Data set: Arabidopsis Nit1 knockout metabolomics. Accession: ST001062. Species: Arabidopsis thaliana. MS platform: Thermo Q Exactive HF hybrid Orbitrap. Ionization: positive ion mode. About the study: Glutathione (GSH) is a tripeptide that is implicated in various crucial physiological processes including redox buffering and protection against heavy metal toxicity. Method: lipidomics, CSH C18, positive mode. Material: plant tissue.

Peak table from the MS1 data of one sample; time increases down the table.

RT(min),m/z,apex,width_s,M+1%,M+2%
0.09,141.0005,2.8e6,4,-,-
0.22,149.0235,2.8e6,14,-,-
0.36,141.0005,3.1e6,37,7,-
0.37,202.1260,4.8e6,1,-,-
0.37,436.1435,1.3e6,2,-,-
0.37,380.0806,1.0e6,1,-,-
0.37,214.1020,9.5e5,12,-,-
0.38,237.0692,4.8e6,1,-,-
0.38,160.0757,4.7e6,1,-,-
0.38,741.2241,3.3e6,1,-,-
0.38,149.0234,3.2e6,4,-,-
0.38,400.1459,2.5e6,1,-,-
0.38,207.0589,2.0e6,2,-,-
0.38,236.1677,1.9e6,2,-,-
0.38,257.1166,1.8e6,1,-,-
0.38,365.1056,1.6e6,1,-,-
0.38,511.1449,1.6e6,2,-,-
0.38,372.1144,1.2e6,2,-,-
0.38,496.1056,1.1e6,1,-,-
0.38,287.0555,1.1e6,1,-,-
0.38,127.0390,8.2e5,1,-,-
0.39,332.1341,3.9e6,1,-,-
0.39,180.0867,3.5e6,2,-,-
0.39,433.1129,3.4e6,2,25,-
0.39,198.0971,3.1e6,1,-,-
0.39,194.0848,3.1e6,1,-,-
0.39,299.1162,1.9e6,1,-,-
0.39,158.0812,1.9e6,1,-,-
0.39,283.1323,1.6e6,1,-,-
0.39,373.1282,1.5e6,1,-,-
0.39,570.2185,1.3e6,2,-,-
0.39,320.1340,1.3e6,1,-,-
0.39,137.0631,1.3e6,1,-,-
0.39,275.0763,1.2e6,1,-,-
0.39,145.0496,1.1e6,2,-,-
0.39,193.1260,1.0e6,2,-,-
0.39,617.1504,9.8e5,1,-,-
0.39,398.1669,9.7e5,2,-,-
0.39,180.0690,9.5e5,1,-,-
0.39,166.0533,8.6e5,2,-,-
0.39,124.0394,7.4e5,2,-,-
0.39,532.0750,6.6e5,2,-,-
0.39,600.2287,4.8e5,2,-,-
0.39,134.0812,4.7e5,2,-,-
0.39,503.1927,4.5e5,1,-,-
0.39,360.1655,3.5e6,2,17,-
0.39,185.0325,3.4e6,1,-,-
0.39,203.0527,2.9e6,1,-,-
0.39,390.1758,1.6e6,3,-,-
0.39,535.1812,1.4e6,2,33,-
0.39,355.1028,1.3e6,3,-,-
0.39,663.1329,1.2e6,1,-,-
0.39,649.1176,1.1e6,2,40,-
0.39,163.0755,1.1e6,2,-,-
0.39,249.0374,1.0e6,1,-,-
0.39,158.0926,1.0e6,1,-,-
0.39,282.1549,1.0e6,3,-,-
0.39,437.0781,9.9e5,2,-,-
0.39,193.0499,9.3e5,7,-,-
0.39,540.2447,9.1e5,2,-,-
0.39,193.0861,7.9e5,3,-,-
0.39,487.1928,7.7e5,2,-,-
0.39,538.2291,7.1e5,3,-,-
0.39,162.0762,7.1e5,3,-,-
0.39,160.0970,6.7e5,2,-,-
0.39,355.1790,6.4e5,1,-,-
0.39,152.0568,6.1e5,2,-,-
0.39,387.1289,5.0e5,4,-,-
0.39,325.1411,4.5e5,1,-,-
0.40,441.1370,4.6e6,1,-,-
0.40,143.0817,4.5e6,2,-,-
0.40,175.1191,4.4e6,5,-,-
0.40,303.0844,3.4e6,2,-,-
0.40,136.0792,3.4e6,2,-,-
0.40,240.8663,3.1e6,1,-,-
0.40,291.0842,2.6e6,2,-,-
0.40,150.0065,2.4e6,2,-,-
0.40,617.1263,2.3e6,2,32,-
0.40,254.1613,2.3e6,2,-,-
0.40,808.3031,2.3e6,2,49,-
0.40,321.0952,2.0e6,1,-,-
0.40,307.0793,2.0e6,1,-,-
0.40,192.1419,1.9e6,3,-,-
0.40,146.0925,1.9e6,2,-,-
0.40,319.0792,1.9e6,1,-,-
0.40,256.0018,1.7e6,2,-,-
0.40,362.0639,1.7e6,2,37,-
0.40,327.0480,1.5e6,1,-,-
0.40,373.0795,1.5e6,1,-,-
0.40,329.0635,1.4e6,1,-,-
0.40,341.8181,1.3e6,1,-,-
0.40,338.0638,1.2e6,1,-,-
0.40,365.1210,1.1e6,1,-,-
0.40,559.1583,1.1e6,2,-,-
0.40,275.0531,9.6e5,1,-,-
0.40,221.0249,9.3e5,1,-,-
0.40,395.1317,8.6e5,1,-,-
0.40,266.0539,8.4e5,1,-,-
0.40,561.1746,8.3e5,2,-,-
0.40,289.0686,8.2e5,1,-,-
0.40,261.1560,8.0e5,2,-,-
0.40,364.0833,8.0e5,3,-,-
0.40,365.0664,7.1e5,2,-,-
0.40,554.9910,6.9e5,2,-,-
0.40,242.8645,6.5e5,1,-,-
0.40,371.0740,6.5e5,1,-,-
0.40,339.0845,6.3e5,2,-,-
0.40,331.0789,5.5e5,1,-,-
0.40,508.1216,5.2e5,1,-,-
0.40,341.0637,4.8e5,2,-,-
0.40,333.0949,4.5e5,1,-,-
0.40,263.0166,4.5e5,4,-,-
0.40,263.0533,4.3e5,1,-,-
0.40,317.1152,4.2e6,3,-,-
0.40,223.8762,3.6e6,1,-,-
0.40,173.1399,2.9e6,2,-,-
0.40,335.1105,2.3e6,4,-,-
0.40,291.8636,1.9e6,1,-,-
0.40,393.1347,1.9e6,2,-,-
0.40,222.9884,1.9e6,2,-,-
0.40,372.9274,1.6e6,2,-,-
0.40,141.9129,1.6e6,2,-,-
0.40,296.0662,1.4e6,2,-,-
0.40,273.9735,1.4e6,2,-,-
0.40,355.9373,1.3e6,2,-,-
0.40,190.9120,1.1e6,1,-,-
0.40,393.0583,1.1e6,2,-,-
0.40,150.0776,1.0e6,2,-,-
0.40,416.9989,1.0e6,2,-,-
0.40,174.0351,8.6e5,2,-,-
0.40,121.0649,7.2e5,3,-,-
0.40,526.0366,6.0e5,2,-,-
0.40,509.0465,5.2e5,1,-,-
0.40,144.1020,4.4e5,2,-,-
0.41,206.8861,4.2e6,2,-,-
0.41,145.1449,2.8e6,2,-,-
0.41,274.8735,2.4e6,1,-,-
0.41,132.1263,2.4e6,2,-,-
0.41,307.8377,2.1e6,2,-,-
0.41,122.9246,1.9e6,2,-,-
0.41,188.1759,1.8e6,2,-,-
0.41,379.0428,1.7e6,4,14,-
0.41,292.8453,1.7e6,2,-,-
0.41,156.0422,1.1e6,2,-,-
0.41,130.0977,8.9e5,2,-,-
0.41,202.0299,8.4e5,2,-,-
0.41,241.1548,8.2e5,2,-,-
0.41,248.2083,8.0e5,2,-,-
0.41,181.9617,7.8e5,2,-,-
0.41,160.1082,7.3e5,2,-,-
0.41,208.9728,7.0e5,2,-,-
0.41,307.1768,6.5e5,2,-,-
0.41,213.0752,5.2e5,2,-,-
0.41,205.0974,4.9e5,4,-,-
0.41,201.0890,4.8e5,2,-,-
0.41,134.1176,4.7e5,2,-,-
0.41,202.1804,4.7e5,2,-,-
0.41,258.0740,4.6e5,2,-,-
0.42,220.1181,1.5e6,3,-,-
0.42,189.0526,1.5e6,2,-,-
0.42,151.0354,1.5e6,3,-,-
0.42,132.1020,1.4e6,3,-,-
0.42,189.1599,8.9e5,2,-,-
0.42,192.0768,7.0e5,2,-,-
0.42,170.0663,5.9e5,4,-,-
0.42,133.0609,5.7e5,3,-,-
0.42,179.1180,5.3e5,2,-,-
0.42,249.0456,4.6e5,2,-,-
0.42,203.0141,4.4e5,2,-,-
0.42,166.0864,1.7e6,4,-,-
0.42,136.0619,1.1e6,3,-,-
0.42,147.0476,7.1e5,4,-,-
0.42,198.0352,5.9e5,2,-,-
0.42,164.0741,5.8e5,4,-,-
0.42,170.0813,5.8e5,2,-,-
0.43,299.0530,1.9e6,4,-,-
0.43,305.0999,1.2e6,4,-,-
0.43,129.0370,1.0e6,2,-,-
0.43,195.1229,6.3e5,2,-,-
0.43,191.1214,5.5e5,2,-,-
0.43,245.0060,4.2e5,2,-,-
0.44,316.2121,4.3e6,2,15,-
0.44,323.0530,2.3e6,3,13,-
0.44,277.0324,1.2e6,2,-,-
0.44,200.0738,9.8e5,2,-,-
0.44,229.0376,7.5e5,3,-,-
0.44,275.0431,4.6e5,2,-,-
0.44,317.0928,4.4e5,2,-,-
0.44,358.1134,3.1e6,3,12,-
0.44,160.0792,2.8e6,3,-,-
0.44,259.0481,2.5e6,2,-,-
0.44,392.0745,2.2e6,2,22,-
0.44,344.0534,1.2e6,2,-,-
0.44,427.1737,1.1e6,2,23,-
0.44,210.0893,9.1e5,2,-,-
0.44,173.0576,8.3e5,2,-,-
0.44,633.1462,7.8e5,2,-,-
0.44,374.1209,7.7e5,2,-,-
0.44,241.0838,7.7e5,2,-,-
0.44,349.1262,6.6e5,2,-,-
0.44,389.1576,6.6e5,2,-,-
0.44,162.0551,6.0e5,4,-,-
0.44,225.0526,5.6e5,2,-,-
0.44,321.1450,5.1e5,2,-,-
0.44,180.0690,4.7e5,2,-,-
0.44,239.0684,4.7e5,3,-,-
0.44,376.0797,4.6e5,2,-,-
0.44,317.1004,4.5e5,2,-,-
0.45,575.1765,4.7e6,2,41,9
0.45,229.1549,4.5e6,2,13,-
0.45,188.1105,4.4e6,2,10,-
0.45,404.2282,4.3e6,2,19,-
0.45,808.3033,4.1e6,2,37,11
0.45,464.2130,4.1e6,2,22,-
0.45,172.1333,3.4e6,2,10,-
0.45,192.0656,3.1e6,2,13,-
0.45,191.1432,3.1e6,2,-,-
0.45,209.1538,2.6e6,2,13,-
0.45,561.3057,2.5e6,2,25,-
0.45,404.1917,2.4e6,2,19,-
0.45,371.2067,2.4e6,2,20,-
0.45,221.0923,2.4e6,2,-,-
0.45,409.1836,2.3e6,2,22,-
0.45,231.0996,2.1e6,2,-,-
0.45,239.0916,2.0e6,2,-,-
0.45,133.1012,1.9e6,2,-,-
0.45,406.2076,1.9e6,2,-,-
0.45,427.1370,1.8e6,2,-,-
0.45,387.2017,1.8e6,2,-,-
0.45,335.1605,1.7e6,2,-,-
0.45,225.1487,1.6e6,2,15,-
0.45,146.0605,1.5e6,3,-,-
0.45,610.2137,1.5e6,2,43,-
0.45,535.1814,1.4e6,2,30,-
0.45,538.1328,1.4e6,2,-,-
0.45,439.1366,1.4e6,2,-,-
0.45,387.1417,1.3e6,2,-,-
0.45,298.1863,1.3e6,2,-,-
0.45,551.1164,1.3e6,2,-,-
0.45,432.2596,1.3e6,2,-,-
0.45,137.0962,1.2e6,2,-,-
0.45,170.1177,1.2e6,2,-,-
0.45,437.1214,1.1e6,2,-,-
0.45,380.1920,1.1e6,2,-,-
0.45,210.1701,1.1e6,2,-,-
0.45,302.1236,1.1e6,2,-,-
0.45,371.1467,1.0e6,2,-,-
0.45,503.3218,1.0e6,2,-,-
0.45,237.1122,1.0e6,2,-,-
0.45,416.2642,1.0e6,2,-,-
0.45,423.1417,1.0e6,2,-,-
0.45,257.1022,9.9e5,2,-,-
0.45,226.0844,9.5e5,2,-,-
0.45,401.1213,8.7e5,2,-,-
0.45,191.0816,8.7e5,2,-,-
0.45,406.2440,8.6e5,2,-,-
0.45,189.1275,8.6e5,2,-,-
0.45,323.2584,8.6e5,2,-,-
0.45,373.1160,8.5e5,2,-,-
0.45,398.1669,7.9e5,2,-,-
0.45,305.1497,7.7e5,2,-,-
0.45,285.1101,7.6e5,2,-,-
0.45,369.1910,7.4e5,2,-,-
0.45,174.0950,7.4e5,2,-,-
0.45,301.1050,7.3e5,2,-,-
0.45,218.1211,7.1e5,2,-,-
0.45,298.0972,7.1e5,2,-,-
0.45,530.1879,7.1e5,2,-,-
0.45,183.1018,7.0e5,3,-,-
0.45,575.2835,6.7e5,2,-,-
0.45,363.1419,6.6e5,2,-,-
0.45,523.3481,6.4e5,2,-,-
0.45,302.1602,6.3e5,2,-,-
0.45,149.0963,6.3e5,2,-,-
0.45,557.2732,6.2e5,2,-,-
0.45,182.0813,6.1e5,2,-,-
0.45,135.1169,6.0e5,2,-,-
0.45,163.1119,5.9e5,2,-,-
0.45,281.1595,5.9e5,2,-,-
0.45,169.1337,5.8e5,2,-,-
0.45,176.0707,5.7e5,2,-,-
0.45,365.1711,5.7e5,2,-,-
0.45,418.2073,5.6e5,2,-,-
0.45,399.1536,5.5e5,2,-,-
0.45,147.0554,5.5e5,2,-,-
0.45,401.1577,5.5e5,2,-,-
0.45,180.1019,5.5e5,2,-,-
0.45,147.0442,5.5e5,2,-,-
0.45,538.3595,5.3e5,2,-,-
0.45,366.2125,5.1e5,2,-,-
0.45,217.1336,5.0e5,2,-,-
0.45,393.1895,4.8e5,2,-,-
0.45,338.1239,4.7e5,2,-,-
0.45,271.1656,4.6e5,2,-,-
0.45,227.1643,4.6e5,2,-,-
0.45,573.2692,4.5e5,2,-,-
0.45,521.3326,4.5e5,2,-,-
0.45,245.1386,4.5e5,2,-,-
0.45,191.1103,4.5e5,2,-,-
0.45,241.1436,4.4e5,3,-,-
0.45,379.0968,4.4e5,3,-,-
0.45,151.0755,4.3e5,2,-,-
0.45,375.1420,4.3e5,2,-,-
0.46,193.1436,4.4e6,2,-,-
0.46,164.0199,3.8e6,2,-,-
0.46,133.0761,2.8e6,2,12,-
0.46,240.0820,1.3e6,2,-,-
0.46,235.1807,1.3e6,2,-,-
0.46,543.3147,1.2e6,2,-,-
0.46,813.2589,1.0e6,2,-,-
0.46,201.1422,9.0e5,2,-,-
0.46,229.1440,7.2e5,2,-,-
0.46,305.2475,6.4e5,2,-,-
0.46,167.1068,6.4e5,3,-,-
0.46,186.1490,6.3e5,3,-,-
0.46,345.1316,5.5e5,2,-,-
0.46,238.2015,5.1e5,2,-,-
0.46,300.1995,5.1e5,2,-,-
0.46,138.1279,4.8e5,2,-,-
0.46,336.1080,4.1e6,2,17,-
0.46,215.9916,3.8e6,2,-,-
0.46,179.0349,2.7e6,2,-,-
0.46,258.1339,2.2e6,2,-,-
0.46,381.1660,2.2e6,2,-,-
0.46,279.0631,1.7e6,2,-,-
0.46,353.1346,1.4e6,2,-,-
0.46,198.1490,1.1e6,3,-,-
0.46,182.1905,1.1e6,2,-,-
0.46,201.0661,1.0e6,2,-,-
0.46,216.1596,8.2e5,2,-,-
0.46,247.1840,6.8e5,1,-,-
0.46,289.2310,4.5e5,2,-,-
0.47,286.1652,1.0e6,2,-,-
0.47,300.1573,9.7e5,2,-,-
0.47,244.1546,7.5e5,2,-,-
0.47,200.0177,7.0e5,2,-,-
0.47,200.1282,6.4e5,2,-,-
0.47,144.0479,5.8e5,2,-,-
0.48,242.1753,2.2e6,2,-,-
0.48,212.1648,2.2e6,2,-,-
0.48,230.1754,2.2e6,2,-,-
0.48,239.1281,1.5e6,2,-,-
0.48,128.0530,1.3e6,2,-,-
0.48,236.1134,9.6e5,4,-,-
0.48,268.1313,7.7e5,2,-,-
0.48,307.2595,7.6e5,2,-,-
0.48,396.2233,7.4e5,2,-,-
0.48,179.1067,7.2e5,2,-,-
0.48,251.1857,6.9e5,1,-,-
0.48,256.1546,6.7e5,2,-,-
0.48,212.0920,6.7e5,2,-,-
0.48,275.2333,6.7e5,1,-,-
0.48,277.0838,5.4e5,2,-,-
0.48,229.1996,4.2e5,2,-,-
0.48,237.1092,2.0e6,2,-,-
0.48,200.1647,1.6e6,2,12,-
0.48,157.1337,1.4e6,2,-,-
0.48,152.0708,8.6e5,2,-,-
0.48,180.0657,8.1e5,2,-,-
0.48,284.1855,7.3e5,2,-,-
0.48,184.1335,5.4e5,2,-,-
0.48,217.1071,5.0e5,2,-,-
0.48,383.1106,4.3e5,1,-,-
0.49,209.2015,3.4e6,2,15,-
0.49,254.1521,7.6e5,2,-,-
0.49,144.9823,6.0e5,9,-,-
0.49,238.1780,5.0e5,1,-,-
0.50,183.0783,9.9e5,1,-,-
0.50,181.1224,7.4e5,4,-,-
0.50,168.1021,7.2e5,2,-,-
0.51,282.1469,4.2e6,2,14,-
0.51,266.1729,3.2e6,2,15,-
0.51,207.1593,2.0e6,2,12,-
0.51,154.1228,6.3e5,1,-,-
0.51,224.1859,5.7e5,2,-,-
0.51,280.2275,4.3e5,2,-,-
0.52,430.2440,1.3e6,2,22,-
0.52,214.1797,1.3e6,3,17,-
0.52,227.1279,8.8e5,2,-,-
0.52,214.0994,8.2e5,4,-,-
0.52,298.1782,7.3e5,1,-,-
0.52,178.0995,5.5e5,2,-,-
0.52,282.2045,5.5e5,2,-,-
0.52,246.1703,4.5e5,3,-,-
0.52,216.1383,1.4e6,2,-,-
0.52,230.2118,9.9e5,1,12,-
0.52,243.2070,6.1e5,1,-,-
0.53,265.1406,1.4e6,2,-,-
0.54,158.0966,4.0e6,2,12,-
0.54,225.1964,2.0e6,2,-,-
0.54,665.4057,1.4e6,3,44,12
0.54,237.1486,5.3e5,3,-,-
0.54,252.2437,2.3e6,2,18,-
0.54,380.2646,1.4e6,2,23,-
0.54,363.2381,1.1e6,2,-,-
0.54,270.2066,7.8e5,2,15,-
0.54,258.2067,5.2e5,2,-,-
0.54,385.2202,5.0e5,2,-,-
0.55,211.1696,1.6e6,3,13,-
0.56,266.1520,4.8e6,3,13,6
